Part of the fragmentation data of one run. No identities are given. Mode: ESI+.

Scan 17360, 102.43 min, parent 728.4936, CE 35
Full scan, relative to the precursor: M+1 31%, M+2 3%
323.2711 [29] 342.2933 [36] 528.6228 [30] 542.5522 [33] 544.5182 [30] 574.7543 [30] 662.6475 [52] 668.7618 [40] 681.7410 [91] 683.6983 [71] 685.5369 [43] 709.4319 [56] 710.4003 [100] 711.7892 [29]

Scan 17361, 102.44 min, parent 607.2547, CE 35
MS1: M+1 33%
488.1691 [4] 520.2647 [16] 530.2112 [4] 547.4772 [9] 548.3835 [98] 549.4019 [19] 562.3259 [4] 580.3500 [100] 581.3935 [19] 590.5148 [6]

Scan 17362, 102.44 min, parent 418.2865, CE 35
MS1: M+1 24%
145.1314 [51] 195.1208 [69] 207.1394 [59] 209.1518 [77] 223.1649 [60] 235.2696 [60] 265.0734 [75] 357.2712 [75] 362.2747 [92] 375.2411 [88] 385.3912 [61] 399.7027 [57] 400.3754 [100] 404.4027 [78]

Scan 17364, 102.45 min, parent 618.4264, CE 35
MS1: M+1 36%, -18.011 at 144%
221.1669 [14] 225.1068 [7] 233.2971 [5] 299.2875 [5] 352.2794 [13] 391.4158 [6] 431.5026 [8] 525.4244 [100] 526.4628 [14] 563.4859 [5] 581.5558 [12] 582.5561 [7] 599.5286 [67] 600.5805 [26]

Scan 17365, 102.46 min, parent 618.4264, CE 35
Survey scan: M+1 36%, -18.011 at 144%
221.1115 [18] 222.1926 [8] 325.1831 [10] 352.2531 [55] 353.4261 [9] 378.4101 [10] 472.3890 [14] 525.7249 [22] 526.4390 [56] 527.4370 [8] 538.4968 [60] 582.4772 [14] 600.4840 [100] 601.5289 [36]

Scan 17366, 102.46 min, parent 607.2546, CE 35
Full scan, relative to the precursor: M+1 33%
488.3515 [5] 520.3869 [14] 530.1800 [3] 547.6548 [14] 548.3807 [94] 549.3530 [21] 562.3834 [3] 580.3221 [100] 581.3908 [20] 590.3215 [7]

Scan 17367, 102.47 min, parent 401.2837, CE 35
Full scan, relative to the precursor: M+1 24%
133.0565 [23] 144.9954 [20] 151.0712 [44] 187.1385 [26] 317.1718 [74] 318.1740 [100] 343.3399 [38] 344.4275 [21] 359.3257 [24] 383.3885 [57] 384.3865 [69] 386.2401 [19] 387.2412 [53] 388.2864 [37]

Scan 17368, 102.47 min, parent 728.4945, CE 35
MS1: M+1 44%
301.0823 [47] 557.3931 [65] 610.6555 [28] 613.6011 [34] 627.1791 [33] 653.3488 [46] 671.8289 [51] 683.1440 [67] 684.0124 [57] 684.9141 [33] 685.6437 [40] 710.6787 [36] 711.7514 [100] 712.6752 [36]

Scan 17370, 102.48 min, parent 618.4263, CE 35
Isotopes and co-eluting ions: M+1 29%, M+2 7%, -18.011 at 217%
221.1499 [9] 352.2582 [41] 353.2578 [6] 472.2664 [13] 525.3748 [14] 526.4972 [52] 527.5349 [8] 538.3674 [40] 539.4831 [6] 582.5587 [8] 583.4338 [8] 599.9370 [5] 600.5716 [100] 601.6155 [37]

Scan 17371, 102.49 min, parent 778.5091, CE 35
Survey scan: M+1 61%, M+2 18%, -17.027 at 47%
519.7275 [29] 529.1667 [32] 597.2559 [35] 615.6835 [42] 666.3434 [23] 675.7436 [21] 697.9811 [23] 701.2131 [37] 719.5845 [24] 733.7741 [35] 737.1089 [34] 749.7170 [29] 760.6411 [100] 762.0092 [43]

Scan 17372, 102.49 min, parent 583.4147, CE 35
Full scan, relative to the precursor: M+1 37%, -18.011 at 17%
191.2077 [17] 192.2425 [14] 247.2113 [13] 255.1709 [12] 297.3134 [12] 444.4895 [13] 491.4089 [28] 509.1567 [20] 525.3272 [17] 537.3466 [15] 539.4255 [15] 555.0383 [16] 564.5012 [85] 565.5516 [100]

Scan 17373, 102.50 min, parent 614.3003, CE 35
383.2236 [6] 501.3649 [5] 521.5538 [16] 522.5663 [9] 525.6454 [5] 539.5135 [11] 558.9196 [5] 567.5057 [16] 581.5178 [8] 583.7366 [5] 585.5194 [15] 595.5104 [100] 596.5239 [27] 597.3603 [6]

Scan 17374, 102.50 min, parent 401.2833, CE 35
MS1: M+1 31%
133.0848 [20] 151.0782 [37] 187.1095 [30] 279.2613 [20] 283.3111 [23] 317.2711 [43] 318.2647 [100] 343.3142 [25] 374.1618 [25] 383.4296 [49] 384.3826 [93] 386.2894 [31] 387.2301 [68] 388.3050 [50]

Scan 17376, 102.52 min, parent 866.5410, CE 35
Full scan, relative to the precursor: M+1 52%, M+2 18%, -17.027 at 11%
422.3741 [23] 436.3488 [35] 485.2927 [33] 505.7382 [23] 511.3140 [25] 521.2186 [32] 527.4631 [22] 684.2368 [27] 685.2866 [58] 735.5543 [24] 821.5928 [58] 831.6863 [36] 847.7941 [100] 849.2924 [36]

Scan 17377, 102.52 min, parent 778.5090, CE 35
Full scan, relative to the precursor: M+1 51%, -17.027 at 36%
352.9213 [30] 588.4518 [24] 615.7031 [27] 619.5184 [29] 686.2263 [24] 690.6461 [23] 691.6294 [36] 699.8882 [45] 703.8903 [32] 719.8367 [100] 720.5890 [48] 733.7337 [66] 759.7814 [75] 760.6539 [44]

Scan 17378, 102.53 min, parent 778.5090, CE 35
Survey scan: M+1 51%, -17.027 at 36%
464.5638 [24] 483.9412 [33] 543.6187 [28] 583.7007 [25] 609.7496 [23] 623.8195 [25] 645.4872 [23] 654.7175 [36] 717.3188 [38] 721.6904 [30] 733.4425 [35] 735.3345 [27] 750.4694 [24] 761.7518 [100]

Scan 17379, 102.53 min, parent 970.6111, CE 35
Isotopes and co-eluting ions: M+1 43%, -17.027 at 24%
507.3826 [14] 588.5569 [22] 659.5988 [51] 660.5189 [29] 713.6299 [91] 743.7492 [15] 835.8951 [16] 839.7903 [19] 871.9589 [14] 909.7487 [51] 914.8702 [18] 926.5644 [20] 951.3060 [20] 951.9353 [100]

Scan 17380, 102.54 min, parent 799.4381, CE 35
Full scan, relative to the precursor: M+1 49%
357.2286 [21] 472.3762 [10] 521.3300 [100] 535.3063 [30] 549.3371 [15] 577.3967 [11] 597.7336 [11] 669.6181 [9] 752.3981 [10] 755.8795 [11] 756.5190 [16] 770.2086 [21] 780.8443 [40] 781.7477 [39]

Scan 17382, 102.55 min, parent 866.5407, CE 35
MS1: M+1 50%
433.5074 [19] 599.4868 [29] 663.8021 [21] 679.6365 [19] 684.6600 [21] 691.6483 [26] 740.2053 [36] 805.7622 [29] 807.4274 [47] 821.4563 [46] 831.2889 [25] 846.2642 [30] 847.7776 [100] 849.5652 [30]

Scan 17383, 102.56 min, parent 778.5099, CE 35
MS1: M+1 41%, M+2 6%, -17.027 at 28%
393.1863 [34] 455.4942 [35] 531.4592 [51] 561.5515 [49] 565.6666 [40] 616.7766 [39] 625.4531 [35] 719.5593 [92] 721.6686 [81] 735.7075 [60] 742.4343 [70] 743.9498 [39] 761.0693 [75] 761.7304 [100]

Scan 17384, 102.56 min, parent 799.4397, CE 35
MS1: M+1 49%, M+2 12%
303.1700 [8] 332.3752 [7] 464.3002 [6] 507.3812 [7] 521.3641 [100] 535.4397 [28] 687.4976 [8] 711.6732 [10] 741.6385 [8] 743.2543 [14] 744.8922 [9] 762.3025 [6] 780.6716 [13] 781.6674 [10]

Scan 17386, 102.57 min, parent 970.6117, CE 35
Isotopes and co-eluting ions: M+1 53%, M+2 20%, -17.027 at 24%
405.3208 [18] 453.4221 [28] 556.5110 [15] 602.6780 [15] 608.4370 [16] 638.7933 [19] 659.4822 [29] 713.5335 [100] 714.4131 [25] 817.0155 [18] 909.7982 [21] 934.5452 [18] 951.3916 [30] 952.0319 [35]

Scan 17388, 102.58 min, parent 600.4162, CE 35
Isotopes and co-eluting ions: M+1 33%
209.1827 [23] 221.2255 [27] 223.1361 [19] 237.0805 [31] 255.1488 [37] 286.1830 [19] 299.2286 [25] 383.2580 [25] 490.4680 [21] 508.3345 [36] 520.5237 [27] 564.5234 [25] 582.4587 [100] 583.4682 [67]

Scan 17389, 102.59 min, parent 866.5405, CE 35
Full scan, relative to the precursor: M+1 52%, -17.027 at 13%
467.5172 [11] 485.5377 [32] 503.3753 [25] 521.3685 [31] 649.2209 [12] 667.0565 [10] 685.1443 [71] 685.9041 [11] 733.5550 [11] 809.7820 [25] 821.5476 [13] 823.6633 [11] 849.0313 [100] 849.9577 [16]

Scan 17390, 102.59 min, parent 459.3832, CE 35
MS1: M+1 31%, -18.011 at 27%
189.2117 [4] 201.1596 [4] 205.0428 [9] 207.1037 [9] 211.1696 [3] 215.2073 [4] 217.0730 [3] 233.1282 [5] 243.2755 [4] 261.1830 [4] 337.3619 [3] 405.4264 [13] 423.3489 [100] 441.2802 [66]

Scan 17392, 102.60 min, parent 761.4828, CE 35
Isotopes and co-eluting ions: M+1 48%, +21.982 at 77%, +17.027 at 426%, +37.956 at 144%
306.2082 [25] 308.9538 [29] 447.3721 [33] 481.3165 [19] 501.6539 [15] 547.2303 [25] 588.1467 [30] 589.4394 [34] 592.5051 [24] 601.8998 [21] 674.2606 [20] 715.8352 [70] 732.5165 [16] 743.7455 [100]

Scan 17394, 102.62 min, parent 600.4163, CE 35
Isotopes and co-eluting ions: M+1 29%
207.0568 [17] 220.9926 [37] 233.1835 [19] 237.1745 [17] 255.2239 [35] 269.2672 [22] 270.1933 [17] 313.1376 [20] 352.2933 [23] 383.2428 [18] 508.3676 [32] 520.3878 [24] 582.5092 [100] 583.6204 [40]

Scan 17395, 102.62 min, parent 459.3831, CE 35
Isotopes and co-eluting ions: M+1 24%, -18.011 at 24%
189.2014 [4] 205.2212 [8] 207.1204 [9] 211.1383 [4] 215.1144 [5] 217.2208 [5] 233.1205 [7] 243.3024 [5] 261.1380 [6] 403.3145 [4] 405.4980 [13] 423.4071 [100] 440.7216 [18] 441.3676 [61]

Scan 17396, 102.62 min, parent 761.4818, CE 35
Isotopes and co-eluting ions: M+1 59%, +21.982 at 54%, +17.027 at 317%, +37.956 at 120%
277.0845 [42] 354.7344 [71] 392.8527 [49] 406.3975 [58] 547.3306 [57] 550.5640 [35] 563.2166 [32] 646.4818 [32] 661.7210 [45] 691.3994 [29] 701.8594 [39] 715.5380 [71] 733.8239 [33] 742.6590 [100]

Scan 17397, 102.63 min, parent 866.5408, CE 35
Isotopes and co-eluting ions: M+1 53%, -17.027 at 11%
485.4919 [23] 503.4028 [22] 521.0772 [53] 679.7852 [12] 685.1373 [82] 740.7959 [12] 741.6588 [13] 755.5451 [11] 795.7501 [12] 821.7444 [15] 822.7144 [13] 831.0092 [17] 849.1051 [100] 849.7243 [42]

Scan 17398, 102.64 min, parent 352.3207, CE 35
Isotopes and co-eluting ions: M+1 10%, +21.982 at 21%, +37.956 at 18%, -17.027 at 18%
335.2293 [100]

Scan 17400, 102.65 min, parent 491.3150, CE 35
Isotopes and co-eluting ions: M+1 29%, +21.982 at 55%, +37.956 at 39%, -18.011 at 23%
255.2773 [15] 267.1276 [16] 294.9361 [14] 296.3312 [16] 403.2614 [20] 417.3128 [16] 418.2410 [16] 419.4482 [16] 431.4162 [50] 432.4373 [72] 433.3664 [69] 472.5160 [84] 473.4861 [100] 476.3639 [21]

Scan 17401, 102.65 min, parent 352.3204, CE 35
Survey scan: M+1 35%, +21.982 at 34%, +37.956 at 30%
317.3817 [7] 335.2529 [100]

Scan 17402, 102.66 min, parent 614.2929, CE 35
449.4855 [9] 521.6382 [21] 529.6528 [10] 537.3857 [13] 539.5264 [17] 553.4644 [24] 555.5275 [14] 567.5370 [36] 569.3792 [13] 577.5371 [9] 585.4550 [63] 586.4626 [28] 595.5239 [100] 596.5994 [30]

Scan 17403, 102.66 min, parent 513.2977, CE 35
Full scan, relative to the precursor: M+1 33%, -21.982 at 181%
379.2864 [100]

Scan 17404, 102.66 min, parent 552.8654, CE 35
296.1672 [8] 340.9599 [8] 407.3217 [9] 463.2781 [10] 475.3592 [8] 495.4614 [15] 496.3353 [22] 497.1254 [21] 507.4022 [43] 508.4753 [10] 520.7534 [9] 525.4019 [30] 534.5542 [100] 535.5810 [45]

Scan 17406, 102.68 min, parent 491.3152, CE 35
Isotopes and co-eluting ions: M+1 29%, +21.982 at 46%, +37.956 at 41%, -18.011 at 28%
238.9884 [12] 297.2632 [14] 391.3312 [11] 399.3582 [12] 417.1906 [12] 431.4017 [18] 432.4380 [28] 433.4789 [42] 447.2837 [12] 448.2907 [11] 455.4615 [20] 459.2875 [17] 472.5485 [45] 473.4033 [100]

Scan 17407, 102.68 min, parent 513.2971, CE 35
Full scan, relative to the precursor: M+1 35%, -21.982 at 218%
379.2307 [100]

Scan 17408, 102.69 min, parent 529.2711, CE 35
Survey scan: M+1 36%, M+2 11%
395.1838 [100] 511.4741 [6]

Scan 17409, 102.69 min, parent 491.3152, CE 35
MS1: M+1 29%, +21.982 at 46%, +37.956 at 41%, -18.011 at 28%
270.1880 [11] 391.3437 [9] 393.2114 [11] 403.8022 [8] 418.3407 [11] 421.8213 [13] 433.3518 [44] 434.3500 [18] 436.3637 [13] 448.3954 [9] 449.4650 [9] 456.5057 [9] 473.4002 [100] 474.5107 [54]

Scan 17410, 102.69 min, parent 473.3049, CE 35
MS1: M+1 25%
149.0426 [57] 241.1222 [21] 267.1114 [26] 307.2969 [10] 309.2579 [25] 323.2873 [11] 349.3097 [10] 373.3101 [22] 375.2510 [90] 379.2509 [17] 389.2967 [15] 391.3001 [14] 417.2933 [28] 455.2849 [100]

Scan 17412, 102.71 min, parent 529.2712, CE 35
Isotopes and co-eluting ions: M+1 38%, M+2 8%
395.1862 [100] 511.5186 [6]

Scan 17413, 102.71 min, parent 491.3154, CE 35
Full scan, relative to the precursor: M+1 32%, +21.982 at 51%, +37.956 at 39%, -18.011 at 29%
189.0466 [11] 235.0533 [11] 341.2864 [10] 375.1893 [10] 391.3695 [18] 409.3690 [25] 429.9731 [11] 435.3930 [11] 446.8791 [12] 455.4945 [14] 456.2827 [10] 464.3217 [10] 473.3675 [100] 474.4544 [80]

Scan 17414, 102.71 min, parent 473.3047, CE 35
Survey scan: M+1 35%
149.0341 [66] 241.2343 [18] 267.2102 [30] 307.1886 [17] 309.3018 [29] 323.2283 [13] 349.3792 [15] 373.3201 [24] 375.2663 [100] 379.3327 [17] 389.2798 [18] 391.2888 [13] 417.3344 [21] 455.3382 [100]

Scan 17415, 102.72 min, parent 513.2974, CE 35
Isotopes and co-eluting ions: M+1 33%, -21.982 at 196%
379.2923 [100] 380.2464 [42]

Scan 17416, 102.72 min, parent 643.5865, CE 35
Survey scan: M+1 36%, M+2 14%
312.1674 [18] 349.3492 [12] 415.3094 [14] 471.2152 [13] 525.8041 [12] 533.0996 [14] 545.3330 [19] 583.4262 [33] 585.7039 [27] 599.5717 [67] 611.3701 [15] 615.5730 [18] 624.8395 [59] 625.4860 [100]

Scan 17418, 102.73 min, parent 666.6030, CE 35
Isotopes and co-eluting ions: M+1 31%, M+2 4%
606.8752 [8] 608.6647 [4] 639.7670 [5] 647.7469 [100] 648.5724 [8]

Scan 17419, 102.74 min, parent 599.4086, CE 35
221.0941 [8] 345.3047 [7] 389.4649 [7] 497.5278 [7] 506.4833 [9] 507.5038 [22] 525.3531 [13] 541.4346 [13] 555.3754 [7] 563.4099 [10] 567.3321 [27] 580.6293 [63] 581.4833 [100] 584.3185 [9]

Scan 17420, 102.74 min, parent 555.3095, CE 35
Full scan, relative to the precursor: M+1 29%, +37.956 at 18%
161.0873 [53] 163.0628 [4] 245.1868 [14] 247.1280 [7] 265.2758 [4] 287.1716 [5] 293.3364 [5] 321.2594 [100] 323.2197 [6] 377.2902 [13] 393.2835 [5] 421.3391 [5] 536.6331 [9] 537.5052 [14]

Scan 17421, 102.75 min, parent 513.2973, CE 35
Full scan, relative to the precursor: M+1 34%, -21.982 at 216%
379.2987 [100] 380.2413 [50]

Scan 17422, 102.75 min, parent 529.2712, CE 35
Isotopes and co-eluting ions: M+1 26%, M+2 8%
395.1494 [100] 396.2042 [27] 511.4501 [4]

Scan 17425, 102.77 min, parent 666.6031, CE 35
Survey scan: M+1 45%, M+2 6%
580.7235 [6] 647.7573 [100] 648.8217 [16]

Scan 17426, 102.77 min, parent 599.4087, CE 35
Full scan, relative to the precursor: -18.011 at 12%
221.0584 [12] 391.3555 [9] 483.5560 [17] 506.3245 [12] 507.3066 [21] 515.3404 [14] 525.4611 [14] 538.3958 [11] 541.3649 [14] 562.3106 [11] 563.4514 [11] 567.3377 [41] 580.6437 [51] 581.4338 [100]

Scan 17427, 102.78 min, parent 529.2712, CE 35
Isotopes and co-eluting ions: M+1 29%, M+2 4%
395.2104 [100] 396.2059 [28] 511.4078 [4]

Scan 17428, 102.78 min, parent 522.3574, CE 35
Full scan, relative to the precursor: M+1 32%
269.7975 [18] 397.3242 [27] 420.4229 [17] 422.3284 [17] 443.4924 [22] 463.3867 [68] 464.1396 [27] 477.9868 [29] 478.6819 [19] 485.5473 [15] 492.2051 [77] 495.3577 [29] 503.4268 [32] 504.3741 [100]

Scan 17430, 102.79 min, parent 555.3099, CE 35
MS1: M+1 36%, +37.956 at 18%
161.0975 [49] 162.1286 [8] 239.2001 [6] 245.0611 [17] 247.1571 [5] 253.1289 [4] 321.2825 [100] 322.2744 [34] 377.1678 [15] 378.2746 [7] 393.3073 [10] 395.3365 [4] 537.3627 [6] 538.4150 [6]

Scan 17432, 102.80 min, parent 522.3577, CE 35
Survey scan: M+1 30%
247.7524 [16] 297.3290 [17] 299.0307 [23] 387.2661 [23] 422.4500 [10] 463.3687 [35] 464.5244 [10] 477.0483 [16] 492.2333 [68] 493.4525 [28] 503.3806 [75] 504.3469 [100] 505.4007 [30] 506.9180 [11]

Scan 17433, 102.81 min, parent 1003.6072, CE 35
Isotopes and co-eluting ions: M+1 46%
681.4686 [26] 701.8059 [13] 725.4933 [24] 750.3434 [10] 832.0293 [10] 884.7061 [12] 891.6746 [12] 913.1246 [10] 921.5819 [11] 966.7356 [10] 967.8995 [13] 971.5820 [16] 984.6589 [100] 985.7449 [59]

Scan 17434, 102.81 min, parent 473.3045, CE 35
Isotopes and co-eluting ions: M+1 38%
149.0170 [58] 217.1562 [15] 241.2137 [19] 267.1473 [34] 307.0855 [18] 309.2637 [27] 311.2842 [16] 373.3148 [22] 375.2483 [100] 376.3818 [27] 389.2190 [19] 417.3245 [32] 455.3301 [94] 456.3419 [35]

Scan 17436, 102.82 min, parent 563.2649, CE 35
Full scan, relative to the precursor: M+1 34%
431.4402 [4] 445.2589 [4] 473.4288 [4] 485.3487 [6] 489.4433 [6] 490.3492 [22] 491.3583 [13] 503.4940 [35] 504.3719 [100] 505.3646 [34] 545.3870 [45] 546.3848 [15] 548.4380 [6]

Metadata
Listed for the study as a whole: Petroselinum crispum, blank sample
MS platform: LTQ-FT (Thermo Fisher Scientific)
This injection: organism: Petroselinum crispum; tissue: shoot; treatment: cultivation shelf grown
Study: LC-MS analysis of parsley
